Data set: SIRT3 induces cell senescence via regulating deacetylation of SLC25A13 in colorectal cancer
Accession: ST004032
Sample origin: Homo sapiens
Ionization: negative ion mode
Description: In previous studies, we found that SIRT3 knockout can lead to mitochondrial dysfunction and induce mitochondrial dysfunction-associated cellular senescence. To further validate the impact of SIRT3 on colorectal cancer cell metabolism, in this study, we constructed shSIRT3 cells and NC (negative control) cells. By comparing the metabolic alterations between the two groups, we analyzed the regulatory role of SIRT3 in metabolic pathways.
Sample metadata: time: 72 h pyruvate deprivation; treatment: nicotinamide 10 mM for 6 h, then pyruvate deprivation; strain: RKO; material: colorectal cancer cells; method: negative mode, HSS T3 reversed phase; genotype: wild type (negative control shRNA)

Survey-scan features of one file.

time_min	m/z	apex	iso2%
3.02	388.889	1.3e5	-
3.04	185.005	8.0e5	-
3.04	302.032	7.2e5	-
3.04	936.068	2.6e5	-
3.04	301.024	2.2e5	-
3.04	628.556	1.9e5	-
3.04	117.058	1.7e5	-
3.04	214.947	1.6e5	-
3.04	373.985	1.4e5	-
3.04	220.938	1.3e5	-
3.04	691.050	1.2e5	-
3.06	132.866	9.5e5	-
3.06	119.022	4.2e5	-
3.06	352.011	3.5e5	-
3.06	625.045	2.9e5	-
3.06	606.554	2.2e5	-
3.06	702.531	1.7e5	-
3.07	606.112	8.0e5	-
3.07	638.062	4.5e5	-
3.07	634.534	4.3e5	-
3.07	606.138	4.0e5	-
3.07	347.029	3.7e5	-
3.07	214.995	2.8e5	-
3.07	236.977	1.8e5	-
3.07	435.126	1.3e5	-
3.09	606.123	9.5e5	-
3.09	117.020	6.1e5	-
3.09	432.118	2.4e5	-
3.11	690.023	2.4e5	-
3.11	795.081	1.7e5	-
3.11	213.087	1.6e5	-
3.11	163.038	1.5e5	-
3.11	947.057	1.4e5	-
3.11	347.480	1.3e5	-
3.12	606.542	1.5e5	-
3.12	135.043	1.3e5	-
3.14	231.097	6.2e5	-
3.14	361.088	3.2e5	-
3.14	726.029	2.2e5	-
3.14	607.126	1.9e5	-
3.14	111.007	1.7e5	-
3.16	142.049	9.3e5	-
3.16	321.014	6.7e5	-
3.16	698.575	4.6e5	-
3.16	116.070	1.6e5	-
3.18	793.086	5.0e5	-
3.18	790.077	4.8e5	-
3.18	937.572	2.5e5	-
3.18	734.560	1.7e5	-
3.19	791.085	9.1e5	-
3.19	96.836	3.9e5	-
3.19	162.075	1.6e5	-
3.19	710.569	1.3e5	-
3.21	280.012	2.7e5	-
3.21	654.057	2.6e5	-
3.21	174.075	2.1e5	-
3.21	606.566	1.9e5	-
3.21	109.028	1.4e5	-
3.21	295.007	1.3e5	-
3.21	437.941	1.3e5	-
3.21	431.093	1.2e5	-
3.22	406.103	8.0e5	-
3.22	622.066	4.4e5	-
3.22	353.076	1.8e5	-
3.22	709.569	1.5e5	-
3.22	170.869	1.5e5	-
3.22	248.021	1.4e5	-
3.22	247.092	1.4e5	-
3.24	134.045	1.7e6	-
3.24	147.028	1.7e6	-
3.24	103.918	8.3e5	-
3.24	317.019	6.4e5	-
3.24	411.084	5.7e5	45
3.24	361.106	4.3e5	-
3.24	267.985	1.9e5	-
3.24	859.071	1.7e5	-
3.24	112.002	1.5e5	-
3.24	541.170	1.4e5	-
3.24	318.998	1.4e5	-
3.24	255.959	1.2e5	-
3.26	698.075	8.4e5	-
3.26	363.106	7.4e5	-
3.26	103.038	5.5e5	-
3.26	360.097	4.1e5	-
3.26	792.087	3.7e5	-
3.26	248.921	3.6e5	-
3.26	293.007	3.5e5	-
3.26	344.003	2.6e5	-
3.26	274.021	2.4e5	-
3.26	491.192	2.1e5	-
3.26	681.516	1.9e5	-
3.26	921.171	1.9e5	-
3.26	173.007	1.8e5	-
3.26	146.080	1.6e5	-
3.26	275.087	1.3e5	-
3.26	794.088	1.3e5	-
3.26	127.075	1.3e5	-
3.27	265.988	6.9e5	-
3.27	275.009	6.5e5	-
3.27	365.101	2.8e5	-
3.27	275.019	1.5e5	-
3.27	380.096	1.3e5	-
3.27	639.064	1.2e5	-
3.29	734.559	2.0e5	-
3.29	473.072	1.9e5	-
3.29	392.074	1.5e5	-
3.29	442.015	1.4e5	-
3.31	456.082	2.9e5	-
3.31	230.011	1.7e5	-
3.31	410.076	1.7e5	-
3.32	326.109	1.8e5	-
3.36	635.062	1.3e5	-
3.37	151.024	5.4e5	-
3.37	723.065	4.8e5	-
3.37	324.031	4.1e5	-
3.37	249.056	1.7e5	-
3.37	245.077	1.6e5	-
3.39	841.063	6.1e5	46
3.39	372.996	1.6e5	-
3.39	150.054	1.5e5	-
3.39	211.000	1.3e5	-
3.41	342.094	4.0e5	-
3.41	840.056	2.8e5	-
3.41	93.033	1.6e5	-
3.41	510.564	1.4e5	-
3.41	230.066	1.3e5	-
3.41	316.040	1.2e5	-
3.42	78.957	9.1e5	-
3.42	324.988	6.3e5	-
3.42	196.060	4.5e5	-
3.42	198.037	2.0e5	-
3.42	329.991	2.0e5	-
3.42	238.024	1.6e5	-
3.42	212.055	1.5e5	-
3.42	317.965	1.3e5	-
3.44	325.996	1.8e6	28
3.44	248.053	1.3e6	-
3.44	132.866	1.2e6	-
3.44	88.039	1.2e6	-
3.44	370.993	5.1e5	-
3.44	305.098	4.6e5	-
3.44	383.121	4.5e5	-
3.44	374.119	4.4e5	-
3.44	461.063	3.9e5	-
3.44	424.135	3.8e5	-
3.44	366.998	3.8e5	-
3.44	315.967	3.2e5	-
3.44	723.566	2.7e5	-
3.44	506.061	2.4e5	-
3.44	523.051	1.5e5	-
3.44	709.992	1.4e5	-
3.44	242.066	1.4e5	-
3.44	167.033	1.3e5	-
3.44	264.027	1.2e5	-
3.44	310.023	1.2e5	-
3.44	425.068	1.2e5	-
3.46	546.601	1.4e5	-
3.46	324.000	1.3e5	-
3.46	347.977	1.3e5	-
3.49	274.972	1.2e5	-
3.51	134.045	1.7e6	-
3.51	134.863	5.8e5	-
3.51	131.052	3.4e5	-
3.51	205.034	2.1e5	-
3.51	229.974	1.5e5	-
3.51	275.980	1.4e5	-
3.52	121.028	1.5e6	-
3.52	191.853	1.5e5	-
3.54	727.978	2.2e5	-
3.54	162.892	1.6e5	-
3.56	96.958	1.0e6	-
3.56	88.983	1.4e5	-
3.57	134.045	1.7e6	-
3.57	121.028	1.7e6	-
3.57	90.026	8.4e5	-
3.57	258.915	3.5e5	-
3.57	102.955	2.1e5	-
3.57	303.912	1.5e5	-
3.57	109.028	1.4e5	-
3.57	143.863	1.2e5	-
3.59	352.494	2.7e5	-
3.59	182.895	2.3e5	-
3.59	722.986	1.6e5	-
3.59	257.818	1.4e5	-
3.59	208.933	1.3e5	-
3.59	164.955	1.2e5	-
3.61	363.033	4.9e5	-
3.61	141.866	2.6e5	-
3.61	253.092	2.3e5	-
3.61	726.971	1.9e5	-
3.62	335.064	3.3e5	-
3.64	96.836	2.8e5	-
3.69	102.947	2.6e5	-
3.69	136.908	1.5e5	-
3.71	187.859	1.5e6	-
3.71	146.937	9.9e5	-
3.71	103.918	8.8e5	-
3.71	281.949	1.5e5	-
3.72	134.045	1.5e6	-
3.72	103.038	6.8e5	-
3.72	180.898	5.8e5	-
3.72	726.971	1.7e5	-
3.72	442.015	1.2e5	-
3.74	117.017	1.7e6	-
3.74	422.085	3.9e5	-
3.74	622.066	1.6e5	-
3.76	147.064	1.5e6	-
3.76	189.856	9.9e5	-
3.76	196.893	2.1e5	-
3.76	188.947	1.9e5	-
3.76	201.800	1.4e5	-
3.77	121.028	1.5e6	-
3.77	133.049	7.4e5	-
3.79	96.958	9.7e5	-
3.79	330.060	5.7e5	-
3.79	159.877	2.2e5	-
3.79	502.089	1.3e5	-
3.82	147.064	1.7e6	-
3.82	349.866	2.3e5	-
3.82	451.022	1.4e5	-
3.84	103.038	5.8e5	-
3.84	391.134	1.8e5	-
3.84	255.821	1.5e5	-
3.86	121.028	1.6e6	-
3.88	322.070	1.3e5	-
3.89	665.061	5.2e5	47
3.89	635.063	1.6e5	-
3.89	554.121	1.5e5	-
3.91	742.065	7.3e5	-
3.91	89.025	1.4e5	-
3.92	633.124	5.4e5	-
3.92	424.567	4.2e5	-
3.92	664.053	3.4e5	-
3.92	331.077	1.3e5	-
3.94	103.918	8.9e5	-
3.94	123.945	5.7e5	-
3.94	367.062	1.3e5	-
3.96	134.045	1.7e6	-
3.96	152.033	4.2e5	-
3.96	243.051	2.5e5	-
3.96	379.951	2.3e5	-
3.96	338.065	2.0e5	-
3.96	406.902	1.8e5	-
3.96	360.997	1.8e5	-
3.96	383.057	1.7e5	-
3.96	370.926	1.4e5	-
3.97	333.093	5.9e5	-
3.97	140.033	3.8e5	-
3.97	136.861	3.1e5	-
3.97	346.981	1.9e5	-
3.97	455.970	1.9e5	-
3.97	334.060	1.8e5	-
3.97	289.083	1.7e5	-
3.97	379.036	1.4e5	-
3.99	121.028	1.6e6	-
3.99	133.049	1.3e6	-
3.99	110.023	9.8e5	-
3.99	129.017	9.6e5	-
3.99	407.896	4.9e5	-
3.99	390.992	2.4e5	-
3.99	182.044	1.6e5	-
3.99	263.069	1.5e5	-
3.99	277.067	1.4e5	-
3.99	384.991	1.2e5	-
4.01	311.048	1.1e6	-
4.01	341.038	9.1e5	-
4.01	90.026	8.8e5	-
4.01	404.973	3.1e5	-
4.01	357.054	2.7e5	-
4.01	546.601	2.4e5	-
4.01	377.119	2.4e5	-
4.01	89.025	2.0e5	-
4.01	385.988	1.8e5	-
4.01	341.028	1.3e5	-
4.02	116.033	1.3e6	-
4.02	200.055	7.0e5	-
4.02	244.058	3.7e5	-
4.02	259.056	3.6e5	-
4.02	410.973	2.4e5	-
4.02	533.913	1.7e5	-
4.02	327.022	1.7e5	-
4.04	134.045	1.7e6	-
4.04	333.056	1.4e6	-
4.04	275.051	3.3e5	-
4.04	305.061	2.6e5	-
4.04	96.836	1.4e5	-
4.04	334.955	1.4e5	-
4.06	403.902	1.5e6	87
4.06	367.926	1.4e6	57
4.06	383.989	6.5e5	-
4.06	332.957	4.0e5	-
4.06	540.040	3.7e5	-
4.06	243.048	3.4e5	-
4.06	243.071	2.2e5	-
4.06	319.077	2.0e5	-
4.06	191.931	1.8e5	-
4.06	143.863	1.6e5	-
4.06	371.920	1.5e5	-
4.06	547.102	1.2e5	-
4.07	377.954	6.4e5	-
4.07	394.944	2.5e5	-
4.07	115.013	1.6e5	-
4.07	340.990	1.6e5	-
4.07	185.864	1.5e5	-
4.07	82.028	1.4e5	-
4.09	122.023	1.3e6	-
4.09	129.017	1.0e6	-
4.09	105.017	7.1e5	-
4.09	88.010	2.3e5	-
4.09	163.023	2.3e5	-
4.09	138.054	1.3e5	-
4.09	165.054	1.2e5	-
4.11	131.033	9.7e5	-
4.11	205.034	2.0e5	-
4.12	320.061	1.7e6	-
4.14	302.050	4.2e5	-
4.17	134.045	1.6e6	-
4.17	146.937	1.1e6	-
4.17	96.958	8.7e5	-
4.17	372.105	2.7e5	-
4.19	122.892	5.0e5	-
4.19	320.091	2.5e5	-
4.19	193.814	1.6e5	-
4.19	161.874	1.5e5	-
4.19	124.893	1.4e5	-
4.21	103.918	1.0e6	-
4.21	346.054	7.4e5	-
4.22	375.842	1.4e5	-
4.26	214.878	1.6e6	-
4.26	216.875	5.0e5	-
4.26	297.826	1.9e5	-
4.28	189.869	1.6e5	-
4.28	308.863	1.5e5	-
4.28	168.885	1.3e5	-
4.29	123.945	6.5e5	-
4.31	96.968	1.7e6	-
4.31	215.867	1.0e6	-
4.31	197.888	3.2e5	-
4.31	336.857	2.8e5	-
4.31	338.858	2.3e5	-
4.31	249.848	1.2e5	-
4.33	186.896	1.6e5	-
4.33	159.858	1.5e5	-
4.33	212.883	1.3e5	-
4.34	134.045	1.6e6	-
4.38	303.082	4.5e5	-
4.39	103.918	1.1e6	-
4.39	243.898	8.0e5	-
4.39	226.908	1.7e5	-
4.39	234.854	1.7e5	-
4.41	164.056	6.5e5	-
4.41	124.889	1.6e5	-
4.41	141.911	1.4e5	-
4.43	199.898	2.5e5	-
4.43	363.874	1.4e5	-
4.43	303.912	1.3e5	-
4.44	242.886	2.6e5	-
4.44	96.836	1.7e5	-
4.44	206.971	1.4e5	-
4.46	161.044	1.5e6	-
4.48	217.864	6.8e5	-
4.48	222.828	4.4e5	-
4.48	324.844	1.6e5	-
4.49	190.070	1.2e6	-
4.49	197.901	6.1e5	-
4.49	146.044	4.4e5	-
4.49	224.825	4.2e5	-
4.49	201.800	2.9e5	-
4.51	157.861	2.3e5	-
4.51	89.019	1.3e5	-
4.54	241.898	9.9e5	-
4.54	224.907	3.7e5	-
4.58	225.896	9.4e5	-
4.58	129.017	8.7e5	-
4.58	162.040	1.4e5	-
4.58	199.885	1.2e5	-
4.59	227.893	3.2e5	-
4.59	187.872	2.7e5	-
4.59	219.861	1.3e5	-
4.61	257.077	2.5e5	-
4.61	236.928	2.4e5	-
4.61	214.891	1.8e5	-
4.63	318.075	4.0e5	-
4.63	226.823	1.6e5	-
4.63	232.901	1.5e5	-
4.65	420.839	1.3e5	-
4.70	209.832	4.4e5	-
4.71	134.045	1.6e6	-
4.71	207.835	1.3e6	-
4.71	199.803	1.2e6	-
4.73	205.838	1.3e6	-
4.73	233.945	1.3e5	-
4.75	245.893	3.4e5	-
4.75	260.022	2.8e5	-
4.75	96.836	1.8e5	-
4.78	122.023	1.1e6	-
4.81	239.902	1.4e5	-
4.85	305.859	1.5e5	-
4.90	125.034	5.7e5	-
4.93	191.945	2.0e5	-
